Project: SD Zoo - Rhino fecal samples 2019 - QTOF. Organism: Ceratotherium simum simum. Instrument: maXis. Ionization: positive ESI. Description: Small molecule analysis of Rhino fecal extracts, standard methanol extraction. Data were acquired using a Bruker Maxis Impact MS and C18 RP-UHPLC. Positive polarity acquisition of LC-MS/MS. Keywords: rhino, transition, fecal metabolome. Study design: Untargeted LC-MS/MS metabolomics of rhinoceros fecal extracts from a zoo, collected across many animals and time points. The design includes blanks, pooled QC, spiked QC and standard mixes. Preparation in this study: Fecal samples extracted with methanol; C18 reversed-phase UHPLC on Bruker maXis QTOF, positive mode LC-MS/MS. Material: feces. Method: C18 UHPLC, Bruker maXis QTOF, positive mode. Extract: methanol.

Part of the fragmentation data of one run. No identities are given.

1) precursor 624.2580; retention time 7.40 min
m/e  abundance
477.993  5
540.010  12
558.020  4
622.034  100

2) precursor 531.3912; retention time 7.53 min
m/e  abundance
123.043  10
137.059  5
137.095  3
138.068  3
181.085  4
193.087  4
197.081  5
211.095  5
255.119  4
283.119  2
341.160  3
464.232  3
473.322  2
531.392  100

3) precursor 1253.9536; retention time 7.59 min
m/e  abundance
433.312  100
434.315  28
451.322  45
452.325  17
843.631  11
844.634  7

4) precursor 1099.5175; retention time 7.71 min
m/e  abundance
549.254  13
550.258  6
551.270  100
552.272  36
553.258  14
554.253  5

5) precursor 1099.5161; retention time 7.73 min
m/e  abundance
549.256  14
550.257  5
551.270  100
552.274  38
553.253  15
554.255  4

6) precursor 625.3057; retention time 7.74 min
m/e  abundance
477.994  5
540.010  11
552.278  11
553.279  5
558.023  4
565.285  7
622.034  100
623.037  25
625.307  40

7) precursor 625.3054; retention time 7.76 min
m/e  abundance
477.993  5
540.010  14
552.276  16
553.280  6
558.023  5
565.285  11
566.291  6
581.281  7
622.034  100
623.036  23
625.306  51

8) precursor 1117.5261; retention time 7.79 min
m/e  abundance
551.269  11
552.273  4
567.265  100
568.268  37
569.272  8

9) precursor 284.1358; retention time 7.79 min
m/e  abundance
190.102  45
195.093  42
196.101  78
202.100  51
203.109  45
204.115  45
210.117  44
216.098  59
217.109  40
218.132  90
230.096  100
231.121  43
240.129  62
252.127  54

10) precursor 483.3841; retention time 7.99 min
m/e  abundance
123.043  16
123.082  6
177.088  7
181.085  9
195.101  6
197.079  6
209.078  10
237.112  13
239.090  5
255.121  6
383.294  10
480.354  6
481.367  42
483.382  100

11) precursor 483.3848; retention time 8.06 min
m/e  abundance
123.043  12
137.060  5
139.077  4
163.072  4
179.069  4
181.086  6
193.084  4
197.082  4
209.080  4
219.100  4
237.109  8
267.125  5
481.366  25
483.385  100

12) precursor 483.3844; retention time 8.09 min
m/e  abundance
123.042  8
179.070  6
179.103  4
181.085  8
183.065  4
209.081  6
221.115  4
223.095  9
237.114  14
281.136  4
295.157  4
309.134  4
481.368  29
483.383  100
